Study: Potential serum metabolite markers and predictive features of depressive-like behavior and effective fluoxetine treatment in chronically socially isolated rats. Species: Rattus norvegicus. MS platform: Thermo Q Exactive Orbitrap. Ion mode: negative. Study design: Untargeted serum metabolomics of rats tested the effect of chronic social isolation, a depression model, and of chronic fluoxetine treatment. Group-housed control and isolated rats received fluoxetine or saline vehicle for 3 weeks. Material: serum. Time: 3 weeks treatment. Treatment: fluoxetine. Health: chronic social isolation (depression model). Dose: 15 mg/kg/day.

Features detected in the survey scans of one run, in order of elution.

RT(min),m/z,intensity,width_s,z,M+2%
20.89,89.0027,7.5e4,102,-,-
20.89,77.0156,1.7e4,20,-,-
20.89,94.0053,9.5e3,69,-,-
20.94,139.0048,1.0e4,161,-,-
21.00,69.0094,1.2e4,132,-,-
21.00,163.0410,7.3e3,62,-,-
21.05,89.0467,4.8e4,20,-,-
21.05,68.9957,1.0e4,181,-,-
21.05,126.9063,9.9e3,122,-,-
21.05,306.9190,7.2e3,125,-,-
21.10,94.0395,1.0e4,49,-,-
21.10,108.0468,8.7e3,85,-,-
21.10,159.9802,8.0e3,164,-,-
21.10,201.1138,7.1e3,20,-,-
21.10,178.8161,7.1e3,141,-,-
21.10,166.0518,7.0e3,92,-,-
21.16,89.0160,4.6e4,56,-,-
21.16,87.0121,1.0e4,30,-,-
21.16,238.9319,6.9e3,36,-,-
21.22,118.9054,2.4e5,23,-,-
21.22,89.0031,7.1e4,13,-,-
21.22,112.9911,1.5e4,82,-,-
21.22,202.0421,1.0e4,89,-,-
21.22,630.8022,9.8e3,40,-,-
21.22,160.8394,7.2e3,26,-,-
21.22,338.8581,7.1e3,49,-,-
21.27,292.9865,1.4e4,82,-,-
21.27,346.9682,1.1e4,56,-,-
21.27,186.9546,8.8e3,82,-,-
21.33,89.0476,7.2e4,49,-,-
21.33,89.0020,5.6e4,13,-,-
21.33,269.0253,1.6e4,92,-,-
21.33,112.0054,1.2e4,105,-,-
21.33,176.8441,9.4e3,154,-,-
21.33,138.0572,7.4e3,39,-,-
21.33,282.9574,6.9e3,36,-,-
21.43,71.0139,8.3e4,86,-,-
21.43,89.0159,5.3e4,16,-,-
21.43,89.0358,2.4e4,49,-,-
21.43,221.0127,1.7e4,72,-,-
21.43,77.0157,1.4e4,36,-,-
21.43,75.9665,8.6e3,33,-,-
21.43,240.9469,7.8e3,135,-,-
21.43,80.9172,7.7e3,20,-,-
21.49,126.9372,4.8e5,155,-,-
21.49,75.0090,3.4e5,66,-,-
21.49,89.0372,2.3e4,33,-,-
21.49,206.9732,1.8e4,95,-,-
21.49,89.0417,1.2e4,16,-,-
21.49,186.0463,9.3e3,86,-,-
21.49,229.9374,7.3e3,92,-,-
21.54,129.0570,3.8e5,59,-,-
21.54,118.9054,2.6e5,76,-,-
21.54,92.9755,7.8e4,722,-,-
21.54,187.0427,3.3e4,95,-,-
21.54,94.0054,1.1e4,76,-,-
21.54,142.9543,8.6e3,16,-,-
21.54,121.9145,7.6e3,82,-,-
21.60,89.0030,6.9e4,26,-,-
21.65,78.9191,9.2e3,399,-,-
21.71,89.0222,3.2e5,46,-,-
21.71,91.0292,2.6e5,33,-,-
21.71,89.0342,4.7e4,46,-,-
21.71,337.0128,9.8e3,86,-,-
21.71,192.9333,9.5e3,99,-,-
21.71,452.9226,8.9e3,56,-,-
21.71,247.8715,8.9e3,122,-,-
21.71,226.0654,7.9e3,112,-,-
21.71,119.0264,7.1e3,92,-,-
21.76,238.9317,7.4e3,49,-,-
21.76,210.8678,7.1e3,72,-,-
21.76,121.0056,6.9e3,30,-,-
21.82,89.0464,4.1e4,20,-,-
21.82,165.9070,6.7e3,23,-,-
21.87,160.8430,4.4e5,46,-,-
21.87,116.9084,2.6e5,26,-,-
21.87,158.8477,3.4e4,168,-,-
21.87,166.8340,1.9e4,95,-,-
21.87,229.9526,1.4e4,138,-,-
21.87,215.0104,9.1e3,63,-,-
21.87,116.0447,9.0e3,40,-,-
21.93,164.8370,1.5e5,267,-,-
21.93,89.0474,7.1e4,43,-,-
21.93,130.9311,5.7e4,617,-,-
21.93,94.0395,9.5e3,30,-,-
22.04,175.0062,8.1e3,158,-,-
22.09,72.9932,3.0e4,404,-,-
22.09,77.0155,8.9e3,16,-,-
22.09,199.0230,6.6e3,36,-,-
22.09,222.8994,6.6e3,16,-,-
22.15,75.0090,3.1e5,23,-,-
22.15,112.9829,1.2e4,33,-,-
22.15,245.8746,7.4e3,53,-,-
22.15,160.0228,6.8e3,53,-,-
22.26,129.0572,3.0e5,20,-,-
22.26,260.9161,2.2e4,16,-,-
22.26,148.9400,2.0e4,26,-,-
22.31,192.9294,3.9e5,23,1,38
22.31,146.9245,2.0e5,26,-,-
22.31,90.9341,8.3e4,26,-,-
22.31,148.9198,7.5e4,23,-,-
22.31,190.9503,4.2e4,26,-,-
22.31,102.9345,2.6e4,30,-,-
22.31,92.9298,2.6e4,20,-,-
22.31,196.9224,2.1e4,23,-,-
22.31,338.8584,1.7e4,59,-,-
22.31,236.9552,1.7e4,23,-,-
22.31,234.9760,1.6e4,23,-,-
22.31,336.8800,1.5e4,36,-,-
22.31,206.9449,1.4e4,23,-,-
22.31,262.9115,1.2e4,20,-,-
22.31,160.9400,9.1e3,16,-,-
22.31,130.9586,7.4e3,43,-,-
22.37,89.0426,1.7e4,69,-,-
22.37,104.9301,1.1e4,13,-,-
22.37,150.9173,1.1e4,33,-,-
22.37,89.9264,9.9e3,26,-,-
22.37,207.9402,8.5e3,33,-,-
22.42,87.0082,2.3e4,23,-,-
22.42,171.1036,1.5e4,396,-,-
22.42,326.9246,1.1e4,16,-,-
22.42,258.9367,1.0e4,26,-,-
22.42,176.8441,8.8e3,59,-,-
22.42,136.8957,8.7e3,26,-,-
22.42,123.0213,6.6e3,33,-,-
22.48,75.0089,3.4e5,30,-,-
22.48,91.0292,2.6e5,20,-,-
22.48,89.0026,8.1e4,69,-,-
22.48,126.0209,2.5e4,33,-,-
22.48,302.9629,9.2e3,33,-,-
22.48,61.9890,7.6e3,30,-,-
22.53,116.9084,2.4e5,33,-,-
22.53,89.0341,3.2e4,53,-,-
22.53,63.9925,7.5e3,296,-,-
22.53,112.0054,7.1e3,26,-,-
22.53,247.8718,6.9e3,53,-,-
22.59,61.9882,4.9e5,53,-,-
22.59,101.0254,1.6e5,53,-,-
22.59,152.0364,7.8e3,56,-,-
22.59,80.9172,7.5e3,56,-,-
22.59,165.9069,7.0e3,73,-,-
22.64,160.8430,4.1e5,53,1,-
22.64,141.0205,9.0e3,66,-,-
22.64,149.9379,8.8e3,13,-,-
22.64,181.0727,8.8e3,189,-,-
22.64,199.0271,7.7e3,92,-,-
22.70,89.0469,6.1e4,20,-,-
22.70,89.0425,2.2e4,13,-,-
22.70,193.9273,1.7e4,20,-,-
22.75,256.9366,2.8e4,73,-,-
22.81,75.0089,3.3e5,33,-,-
22.81,118.9054,2.1e5,30,-,-
22.81,232.9756,3.8e4,83,-,-
22.81,141.8691,3.5e4,60,-,-
22.81,89.0357,3.3e4,17,-,-
22.81,77.0157,1.7e4,46,-,-
22.81,193.8777,1.6e4,60,-,-
22.81,168.8764,1.3e4,50,-,-
22.81,138.9080,1.2e4,43,-,-
22.81,94.0396,8.9e3,103,-,-
22.81,88.9886,8.5e3,33,-,-
22.81,181.9314,8.2e3,56,-,-
22.81,264.8343,8.1e3,30,-,-
22.81,130.9848,7.8e3,89,-,-
22.81,256.8028,7.6e3,33,-,-
22.81,390.9943,6.7e3,23,-,-
22.86,187.8617,1.9e5,122,-,-
22.86,189.8588,1.1e5,76,-,-
22.86,180.9183,9.0e4,50,-,-
22.86,144.9444,7.6e4,40,-,-
22.86,214.8806,5.0e4,37,-,-
22.86,234.9549,4.2e4,43,-,-
22.86,136.9110,3.6e4,36,-,-
22.86,147.9402,2.7e4,33,-,-
22.86,182.8973,2.5e4,40,-,-
22.86,190.9200,2.5e4,23,-,-
22.86,103.9212,2.4e4,37,-,-
22.86,129.9609,2.3e4,40,-,-
22.86,216.8774,1.6e4,30,-,-
22.86,278.9808,1.3e4,60,-,-
22.86,121.9145,1.3e4,43,-,-
22.86,210.8679,1.2e4,73,-,-
22.86,146.9337,1.2e4,30,-,-
22.86,376.8123,1.1e4,33,-,-
22.86,218.8916,1.1e4,60,-,-
22.86,476.7754,9.9e3,20,-,-
22.86,378.9054,9.0e3,37,-,-
22.86,332.8839,8.9e3,37,-,-
22.86,237.9036,8.1e3,103,-,-
22.86,220.8965,7.2e3,33,-,-
22.86,233.1549,7.1e3,66,-,-
22.92,102.9498,3.5e5,33,-,-
22.92,178.9212,3.1e5,56,-,-
22.92,188.9499,2.4e5,46,1,-
22.92,188.9339,1.9e5,37,-,-
22.92,136.8643,1.7e5,541,-,-
22.92,336.8587,1.7e5,30,1,-
22.92,144.9605,1.6e5,43,-,-
22.92,197.8904,1.3e5,30,-,-
22.92,123.9476,8.6e4,33,-,-
22.92,204.9445,8.3e4,30,-,-
22.92,334.8794,7.5e4,33,1,-
22.92,89.0478,7.4e4,40,-,-
22.92,258.9156,5.9e4,53,-,-
22.92,207.9191,4.9e4,30,-,-
22.92,386.8410,4.7e4,30,-,-
22.92,141.9136,4.5e4,30,-,-
22.92,199.8875,3.7e4,27,-,-
22.92,224.9091,3.5e4,23,-,-
22.92,205.9399,2.7e4,33,-,-
22.92,240.9111,2.7e4,36,-,-
22.92,153.9010,2.6e4,26,-,-
22.92,340.8354,2.6e4,26,-,-
22.92,482.7886,2.4e4,16,-,-
22.92,302.9419,2.3e4,56,-,-
22.92,332.9000,2.3e4,37,-,-
22.92,176.9258,2.2e4,50,-,-
22.92,402.8667,2.1e4,40,-,-
22.92,334.8636,1.9e4,30,-,-
22.92,480.8095,1.9e4,20,-,-
22.92,470.8539,1.8e4,36,-,-
22.92,400.8876,1.7e4,33,-,-
22.92,251.9449,1.7e4,30,-,-
22.92,326.8297,1.6e4,23,-,-
22.92,186.9546,1.5e4,36,-,-
22.92,430.8672,1.5e4,43,-,-
22.92,404.8460,1.4e4,36,-,-
22.92,106.9448,1.4e4,40,-,-
22.92,123.9032,1.4e4,30,-,-
22.92,308.8632,1.4e4,26,-,-
22.92,116.9658,1.3e4,33,-,-
22.92,472.8334,1.3e4,33,-,-
22.92,408.8229,1.3e4,50,-,-
22.92,142.9651,1.2e4,26,-,-
22.92,241.8990,1.2e4,10,-,-
22.92,254.8057,1.2e4,43,-,-
22.92,127.8715,1.2e4,89,-,-
22.92,163.9298,1.1e4,26,-,-
22.92,124.8924,1.1e4,27,-,-
22.92,104.9291,1.1e4,16,-,-
22.92,350.8742,1.0e4,20,-,-
22.92,191.9600,9.5e3,53,-,-
22.92,616.7854,9.4e3,27,-,-
22.92,159.8878,8.6e3,50,-,-
22.92,322.8716,8.1e3,37,-,-
22.92,318.9070,7.8e3,56,-,-
22.97,170.8717,1.4e5,43,1,63
22.97,128.8794,1.1e5,46,-,-
22.97,180.9005,8.3e4,33,-,-
22.97,241.9164,5.8e4,43,-,-
22.97,89.0037,5.3e4,20,-,-
22.97,100.9545,2.4e4,33,-,-
22.97,190.9209,2.2e4,33,-,-
22.97,243.9130,2.2e4,33,-,-
22.97,98.9078,2.1e4,50,-,-
22.97,125.8744,1.7e4,36,-,-
22.97,324.8506,1.6e4,66,-,-
22.97,268.9349,1.4e4,23,-,-
22.97,143.9107,1.2e4,37,-,-
22.97,268.9520,1.1e4,53,-,-
22.97,105.9371,1.1e4,30,-,-
22.97,173.1190,9.5e3,135,-,-
22.97,155.8981,9.1e3,33,-,-
22.97,195.8952,9.1e3,33,-,-
22.97,161.0272,8.7e3,53,-,-
22.97,100.9062,7.8e3,23,-,-
22.97,248.8872,7.7e3,63,-,-
22.97,295.9708,7.6e3,33,-,-
22.97,330.8068,7.6e3,37,-,-
23.03,132.8691,5.4e5,565,-,-
23.03,134.8663,3.8e5,535,-,-
23.03,129.0570,3.5e5,70,-,-
23.03,126.8823,1.8e5,43,-,-
23.03,191.9295,4.1e4,46,-,-
23.03,161.8767,4.0e4,50,-,-
23.03,160.9553,3.1e4,33,-,-
23.03,122.8956,2.6e4,40,-,-
23.03,190.9365,2.4e4,23,-,-
23.03,130.8763,2.0e4,40,-,-
23.03,143.8662,1.9e4,56,-,-
23.03,95.0257,1.5e4,83,-,-
23.03,224.9264,1.4e4,43,-,-
23.03,212.8819,1.2e4,46,-,-
23.03,87.9260,1.2e4,30,-,-
23.03,174.8657,1.2e4,93,-,-
23.03,252.8087,9.8e3,50,-,-
23.03,186.8983,8.7e3,40,-,-
23.03,202.9493,7.5e3,23,-,-
23.03,94.0055,7.4e3,33,-,-
23.03,149.8883,7.4e3,33,-,-
23.03,326.8473,7.3e3,20,-,-
23.03,195.8747,6.7e3,30,-,-
23.08,75.0091,3.0e5,17,-,-
23.08,159.8796,5.7e4,60,-,-
23.08,124.8869,1.5e4,26,-,-
23.08,112.9829,1.2e4,30,-,-
23.08,201.9274,1.1e4,43,-,-
23.08,179.9249,9.8e3,109,-,-
23.08,118.0605,7.8e3,172,-,-
23.08,239.9006,6.9e3,20,-,-
23.14,127.0162,4.4e4,897,-,-
23.14,320.8861,1.7e4,63,-,-
23.14,185.8665,1.4e4,83,-,-
23.14,546.8174,8.7e3,27,-,-
23.14,163.8739,7.2e3,89,-,-
23.14,179.9213,7.0e3,23,-,-
23.19,103.0411,5.2e5,77,-,-
23.19,91.0293,2.5e5,30,-,-
23.19,122.0260,1.1e5,926,-,-
23.19,86.0002,1.0e5,23,-,-
23.19,214.8977,8.6e4,83,-,-
23.19,138.8613,2.5e4,406,-,-
23.19,300.9627,1.9e4,73,-,-
23.19,326.9033,1.8e4,63,-,-
23.19,324.9238,1.8e4,242,-,-
23.19,394.8903,8.8e3,66,-,-
23.19,180.9245,8.5e3,53,-,-
23.19,212.9024,6.6e3,93,-,-
23.25,115.0414,9.9e4,175,-,-
23.25,71.0139,7.2e4,169,-,-
23.25,216.8944,5.6e4,83,-,-
23.25,185.8461,2.2e4,96,-,-
23.25,191.8559,2.1e4,63,-,-
23.25,346.9681,1.2e4,30,-,-
23.31,162.8401,4.4e5,267,1,-
23.31,101.0254,1.6e5,63,-,-
23.31,183.8490,3.5e4,155,-,-
23.31,129.0400,9.1e3,30,-,-
23.36,175.0062,9.0e3,53,-,-
23.36,163.0411,7.1e3,222,-,-
23.42,75.0090,2.8e5,13,-,-
23.47,89.0337,3.7e4,46,-,-
23.47,127.9406,1.5e4,244,-,-
23.47,286.9696,7.8e3,56,-,-
23.53,89.0025,6.7e4,30,-,-
23.53,199.0271,7.2e3,66,-,-
23.58,77.0156,1.5e4,27,-,-
23.58,188.0572,1.0e4,126,-,-
23.64,126.9372,4.6e5,20,-,-
23.64,73.0296,1.6e4,129,-,-
23.64,80.9172,1.0e4,202,-,-
23.64,140.0113,9.4e3,23,-,-
23.64,197.0228,7.1e3,33,-,-
23.64,159.9802,6.6e3,76,-,-
23.69,201.0387,8.2e4,249,-,-
23.69,140.9873,3.4e4,56,-,-
23.69,89.0065,8.5e3,23,-,-
23.75,89.0472,6.7e4,43,-,-
23.80,94.0053,1.1e4,73,-,-
23.80,112.0054,1.1e4,215,-,-
23.80,89.0088,1.1e4,172,-,-
23.80,102.0290,7.4e3,13,-,-
23.80,61.9892,7.2e3,20,-,-
23.86,129.0570,3.3e5,70,-,-
23.86,89.0030,6.3e4,23,-,-
23.86,158.9794,4.3e4,73,-,-
23.86,238.9499,9.8e3,119,-,-
23.86,108.0468,8.9e3,156,-,-
23.91,157.0879,1.2e4,287,-,-
23.91,202.0422,8.7e3,60,-,-
23.97,129.0570,3.1e5,10,-,-
23.97,75.0091,2.9e5,17,-,-
23.97,201.9213,8.7e3,33,-,-
23.97,176.8305,7.7e3,50,-,-
23.97,103.9532,7.0e3,40,-,-
24.02,118.9054,2.4e5,113,-,-
24.02,224.8887,1.4e5,43,-,-
24.02,188.9123,1.4e5,40,1,41
24.02,222.8917,1.3e5,40,-,-
24.02,226.8863,7.2e4,43,1,45
24.02,178.8659,6.6e4,43,-,-
24.02,89.0022,6.3e4,23,-,-
24.02,176.8270,5.7e4,56,-,-
24.02,193.8401,5.3e4,53,1,-
24.02,89.0356,3.8e4,20,-,-
24.02,138.8701,2.3e4,43,-,-
24.02,175.8290,1.7e4,43,-,-
24.02,184.8585,1.4e4,40,-,-
24.02,276.9461,1.3e4,50,-,-
24.02,197.8359,1.2e4,53,-,-
24.02,203.8687,1.2e4,43,-,-
24.02,278.9430,1.2e4,27,-,-
24.02,169.0879,1.1e4,56,-,-
24.02,198.9409,9.3e3,37,-,-
24.02,171.0672,9.1e3,308,-,-
24.02,230.8813,8.6e3,27,-,-
24.02,207.9318,8.3e3,37,-,-
24.02,260.8025,7.7e3,43,-,-
24.02,162.0783,7.4e3,37,-,-
24.02,266.9099,7.2e3,33,-,-
24.02,161.0273,7.1e3,46,-,-
24.08,154.9340,9.2e4,37,-,-
24.08,180.8629,7.4e4,47,1,35
24.08,156.9307,4.9e4,37,1,71
24.08,191.8433,4.3e4,53,-,-
24.08,110.9443,3.6e4,37,-,-
24.08,94.9728,3.0e4,555,-,-
24.08,192.9079,2.3e4,33,-,-
24.08,201.8486,1.7e4,53,-,-
24.08,222.8732,1.7e4,43,-,-
